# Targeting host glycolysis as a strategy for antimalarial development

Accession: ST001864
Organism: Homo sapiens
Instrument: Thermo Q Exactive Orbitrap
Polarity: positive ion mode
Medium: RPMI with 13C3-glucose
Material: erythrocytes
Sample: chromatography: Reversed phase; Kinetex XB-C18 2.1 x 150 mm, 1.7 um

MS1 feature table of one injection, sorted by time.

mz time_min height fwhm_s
129.952 2.09 8.3e4 25
280.868 2.09 7.2e4 5
195.968 2.09 6.3e4 6
275.889 2.10 1.6e5 56
232.980 2.10 1.0e5 18
155.070 2.10 8.6e4 10
99.092 2.10 7.6e4 8
144.938 2.11 2.2e5 26
87.005 2.11 1.9e5 26
142.959 2.11 1.1e5 56
146.935 2.11 6.8e4 7
102.128 2.11 6.0e4 6
217.957 2.12 1.6e5 59
303.058 2.12 1.3e5 69
203.931 2.12 9.4e4 9
146.982 2.12 9.3e4 60
214.003 2.12 7.1e4 4
152.032 2.12 7.0e4 5
143.118 2.12 6.8e4 11
246.977 2.13 1.5e5 9
144.982 2.13 1.4e5 77
172.956 2.13 1.2e5 46
169.159 2.13 7.0e4 21
98.962 2.14 2.3e5 76
259.894 2.14 1.4e5 27
97.515 2.14 1.4e5 46
271.001 2.14 1.3e5 6
231.975 2.14 9.3e4 6
131.930 2.14 9.2e4 41
141.952 2.14 7.2e4 8
147.076 2.14 6.6e4 6
118.050 2.15 7.4e4 8
156.102 2.15 7.1e4 28
137.071 2.15 6.9e4 22
180.990 2.16 1.3e5 37
234.957 2.16 7.1e4 8
108.959 2.18 1.3e5 46
78.000 2.18 1.1e5 43
152.995 2.18 8.9e4 9
130.123 2.18 7.9e4 11
363.253 2.18 6.8e4 8
181.159 2.18 6.7e4 6
131.086 2.18 6.6e4 9
118.968 2.19 2.3e5 73
155.974 2.19 2.1e5 39
114.965 2.19 1.4e5 38
276.897 2.19 1.4e5 30
160.973 2.19 6.3e4 8
117.960 2.20 2.4e5 82
129.979 2.20 1.0e5 65
111.985 2.20 9.5e4 64
131.113 2.20 7.4e4 17
219.174 2.20 6.4e4 4
122.060 2.21 2.1e5 10
100.015 2.21 1.7e5 6
183.989 2.21 9.9e4 23
419.315 2.21 7.5e4 41
158.986 2.22 9.5e4 63
109.077 2.22 6.7e4 8
266.233 2.23 8.4e4 55
181.086 2.23 8.2e4 5
100.933 2.23 8.1e4 15
241.216 2.23 5.8e4 8
146.118 2.25 5.6e4 5
100.015 2.26 1.9e5 37
133.975 2.26 1.8e5 81
236.939 2.26 1.3e5 63
223.988 2.26 9.8e4 60
149.961 2.26 8.0e4 33
72.938 2.27 2.1e5 38
126.956 2.27 1.9e5 77
142.967 2.27 1.9e5 68
125.964 2.27 1.5e5 72
171.113 2.27 6.5e4 10
136.953 2.28 2.9e5 26
140.996 2.28 2.9e5 62
139.963 2.28 2.8e5 37
163.965 2.28 2.7e5 44
145.955 2.28 2.6e5 55
140.962 2.28 2.5e5 65
117.935 2.28 1.6e5 66
258.887 2.28 1.6e5 65
233.113 2.28 1.6e5 4
317.115 2.28 1.3e5 16
149.941 2.28 1.1e5 25
114.957 2.28 1.1e5 64
179.972 2.28 1.1e5 59
142.991 2.28 1.0e5 64
97.969 2.28 9.1e4 24
282.910 2.28 9.1e4 34
188.979 2.28 8.6e4 37
195.138 2.28 7.4e4 10
162.968 2.28 7.2e4 6
287.162 2.28 6.9e4 12
110.105 2.28 6.7e4 3
304.891 2.28 6.7e4 4
101.097 2.28 6.4e4 13
241.884 2.29 1.6e5 37
157.974 2.29 1.5e5 38
158.003 2.29 7.8e4 47
142.962 2.32 1.5e5 19
139.087 2.32 7.4e4 8
159.065 2.32 6.6e4 20
99.014 2.33 1.2e5 44
120.528 2.33 8.2e4 7
154.086 2.33 7.3e4 39
167.082 2.33 7.1e4 14
234.957 2.33 6.1e4 7
116.090 2.33 6.1e4 11
108.518 2.34 9.4e4 10
178.058 2.34 8.5e4 18
131.086 2.35 6.6e4 26
161.012 2.36 7.3e4 8
162.998 2.37 6.5e4 7
122.060 2.38 2.3e5 8
135.970 2.38 9.5e4 54
154.061 2.38 6.2e4 14
334.042 2.41 9.2e4 7
241.216 2.41 7.3e4 11
157.086 2.41 6.1e4 5
613.159 2.44 2.0e5 13
142.098 2.44 5.8e4 8
308.081 2.45 2.9e5 12
89.941 2.45 1.6e5 61
120.981 2.45 9.1e4 60
110.105 2.45 5.9e4 7
144.081 2.46 6.7e4 14
100.113 2.46 6.6e4 5
248.148 2.46 6.4e4 12
326.057 2.48 1.0e5 10
95.061 2.48 6.3e4 7
261.110 2.51 8.0e4 44
131.123 2.51 7.9e4 32
255.232 2.51 6.6e4 23
100.080 2.51 6.4e4 18
120.056 2.51 5.8e4 11
175.112 2.51 5.6e4 4
146.118 2.51 5.3e4 3
115.059 2.52 6.4e4 13
168.066 2.52 5.8e4 5
184.961 2.53 1.2e5 61
79.520 2.53 7.6e4 10
129.952 2.53 7.0e4 14
85.041 2.53 6.0e4 12
111.522 2.56 6.8e4 9
180.990 2.57 7.5e4 7
82.538 2.57 7.5e4 20
129.954 2.57 6.2e4 10
101.097 2.57 5.9e4 11
157.086 2.57 5.8e4 5
116.002 2.58 8.2e4 40
149.941 2.58 7.8e4 6
161.012 2.58 5.9e4 11
78.000 2.59 6.7e4 7
118.006 2.59 6.3e4 7
121.967 2.60 7.1e4 35
180.066 2.60 6.4e4 5
183.989 2.61 6.8e4 12
191.082 2.61 5.9e4 10
201.008 2.62 2.2e5 38
189.127 2.62 7.8e4 15
209.190 2.62 5.4e4 3
175.108 2.64 5.6e4 5
185.092 2.65 9.0e4 46
116.090 2.65 7.4e4 19
163.148 2.65 6.7e4 5
248.148 2.65 6.7e4 5
171.113 2.65 6.6e4 5
174.977 2.65 5.7e4 11
245.629 2.68 1.1e5 7
131.107 2.68 6.7e4 11
223.169 2.68 6.5e4 9
183.077 2.68 5.8e4 6
168.066 2.69 9.0e4 15
186.076 2.69 7.2e4 11
392.287 2.69 6.5e4 7
183.175 2.69 6.0e4 15
129.055 2.70 6.9e4 9
137.071 2.70 6.7e4 22
193.144 2.70 6.5e4 6
162.949 2.71 7.7e4 18
104.108 2.71 6.2e4 19
108.518 2.72 8.4e4 7
178.058 2.72 6.3e4 4
171.113 2.72 5.8e4 7
178.167 2.73 6.8e4 15
117.006 2.73 6.8e4 6
181.951 2.74 1.5e5 55
131.113 2.74 6.8e4 31
112.956 2.74 6.0e4 6
211.941 2.75 2.8e5 19
234.957 2.75 2.4e5 17
175.942 2.75 1.2e5 24
180.990 2.76 7.4e4 8
120.528 2.78 6.8e4 4
122.097 2.78 5.7e4 9
139.018 2.78 5.4e4 4
205.928 2.80 8.4e4 15
156.066 2.80 5.4e4 5
215.125 2.81 7.3e4 55
